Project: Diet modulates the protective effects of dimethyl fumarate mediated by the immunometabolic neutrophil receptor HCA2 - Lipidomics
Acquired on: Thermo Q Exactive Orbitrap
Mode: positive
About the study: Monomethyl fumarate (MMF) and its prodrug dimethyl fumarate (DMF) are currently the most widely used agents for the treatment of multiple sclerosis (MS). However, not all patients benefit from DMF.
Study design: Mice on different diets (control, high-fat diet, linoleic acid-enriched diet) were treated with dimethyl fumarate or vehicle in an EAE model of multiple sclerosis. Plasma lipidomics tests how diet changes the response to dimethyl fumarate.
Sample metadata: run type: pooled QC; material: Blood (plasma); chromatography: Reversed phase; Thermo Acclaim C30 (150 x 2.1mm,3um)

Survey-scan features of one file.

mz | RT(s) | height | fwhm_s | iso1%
884.536 | 452 | 4.9e5 | 13 | -
810.478 | 452 | 4.6e5 | 11 | 68
689.817 | 452 | 4.6e5 | 16 | -
956.482 | 452 | 4.5e5 | 11 | -
485.359 | 452 | 3.5e5 | 11 | -
810.592 | 452 | 3.2e5 | 14 | -
915.098 | 452 | 2.4e5 | 21 | -
826.534 | 455 | 5.2e6 | 15 | -
1002.693 | 455 | 1.5e6 | 22 | 110
894.523 | 455 | 8.8e5 | 12 | -
1143.296 | 455 | 3.9e5 | 15 | 108
821.547 | 455 | 2.8e5 | 11 | -
721.584 | 457 | 6.0e6 | 15 | 45
1558.078 | 457 | 3.0e6 | 21 | 102
1508.061 | 457 | 2.4e6 | 11 | 85
794.509 | 457 | 2.0e6 | 18 | 35
1486.082 | 457 | 2.0e6 | 11 | 93
743.569 | 457 | 1.2e6 | 15 | -
863.509 | 457 | 1.0e6 | 18 | 49
824.577 | 457 | 1.0e6 | 45 | -
914.506 | 457 | 8.6e5 | 13 | -
674.472 | 457 | 7.2e5 | 19 | 70
1168.304 | 457 | 6.3e5 | 24 | 117
256.299 | 457 | 2.9e5 | 225 | -
846.521 | 461 | 7.7e6 | 18 | 46
1534.078 | 461 | 4.7e6 | 18 | 93
1512.097 | 461 | 4.5e6 | 18 | 100
880.582 | 461 | 3.7e6 | 15 | 58
803.602 | 461 | 3.3e6 | 16 | 64
1517.102 | 461 | 2.0e6 | 10 | -
1227.751 | 461 | 1.9e6 | 16 | 48
814.534 | 461 | 1.7e6 | 15 | 61
1467.085 | 461 | 1.6e6 | 13 | -
1181.314 | 461 | 1.4e6 | 16 | 142
802.592 | 461 | 1.0e6 | 31 | -
825.585 | 461 | 1.0e6 | 18 | -
1627.075 | 461 | 9.5e5 | 22 | -
1193.314 | 461 | 8.2e5 | 33 | 158
1157.309 | 461 | 7.4e5 | 19 | -
815.598 | 461 | 6.9e5 | 16 | -
1216.315 | 461 | 6.3e5 | 26 | -
1250.307 | 461 | 5.3e5 | 19 | -
1205.815 | 461 | 5.3e5 | 16 | -
1594.085 | 461 | 5.1e5 | 16 | -
836.492 | 461 | 5.0e5 | 11 | -
791.038 | 461 | 3.1e5 | 18 | -
896.536 | 464 | 1.0e7 | 13 | 51
844.521 | 464 | 3.3e6 | 16 | 58
1206.321 | 464 | 2.8e6 | 16 | 147
1652.082 | 464 | 2.4e6 | 13 | 100
756.625 | 464 | 2.4e6 | 22 | -
738.504 | 464 | 2.4e6 | 13 | 43
1232.334 | 464 | 2.0e6 | 10 | -
756.609 | 464 | 1.9e6 | 16 | -
788.519 | 464 | 1.8e6 | 13 | 61
980.681 | 464 | 1.6e6 | 18 | 87
913.526 | 464 | 1.6e6 | 13 | -
549.487 | 464 | 1.5e6 | 16 | -
1610.608 | 464 | 1.4e6 | 19 | -
964.521 | 464 | 1.3e6 | 16 | -
1645.099 | 464 | 1.1e6 | 30 | -
1573.097 | 464 | 1.0e6 | 13 | -
1602.068 | 464 | 1.0e6 | 18 | -
1240.317 | 464 | 1.0e6 | 13 | -
1585.602 | 464 | 1.0e6 | 10 | -
597.485 | 464 | 9.8e5 | 13 | -
1597.101 | 464 | 9.6e5 | 13 | -
1218.822 | 464 | 9.1e5 | 19 | 81
1658.105 | 464 | 8.3e5 | 26 | -
804.044 | 464 | 8.3e5 | 18 | -
886.506 | 464 | 8.2e5 | 13 | -
1241.822 | 464 | 7.8e5 | 26 | -
1704.100 | 464 | 7.6e5 | 13 | -
1559.584 | 464 | 6.9e5 | 13 | -
910.549 | 464 | 6.6e5 | 13 | -
1626.071 | 464 | 5.8e5 | 18 | -
1619.592 | 464 | 5.6e5 | 19 | -
762.563 | 464 | 5.4e5 | 13 | -
767.541 | 464 | 3.9e5 | 16 | -
734.575 | 468 | 3.0e6 | 13 | 50
1608.093 | 468 | 2.9e6 | 22 | 98
692.522 | 468 | 2.2e6 | 19 | 43
865.620 | 468 | 7.9e5 | 16 | 70
1676.074 | 468 | 5.4e5 | 35 | -
1601.080 | 468 | 3.8e5 | 13 | -
818.567 | 471 | 6.6e6 | 19 | 55
764.557 | 471 | 4.4e6 | 16 | 46
1616.077 | 471 | 2.2e6 | 19 | -
741.552 | 471 | 1.9e6 | 12 | -
1639.069 | 471 | 1.9e6 | 27 | -
1709.057 | 471 | 1.3e6 | 16 | -
881.513 | 473 | 1.1e7 | 12 | 49
859.531 | 473 | 9.7e6 | 12 | 55
903.496 | 473 | 3.8e6 | 12 | 57
958.664 | 473 | 1.4e6 | 26 | 113
1742.044 | 473 | 1.4e6 | 9 | -
1661.051 | 473 | 1.3e6 | 23 | 109
1720.062 | 473 | 1.1e6 | 16 | -
1786.007 | 473 | 8.0e5 | 13 | -
1697.055 | 473 | 5.4e5 | 23 | 140
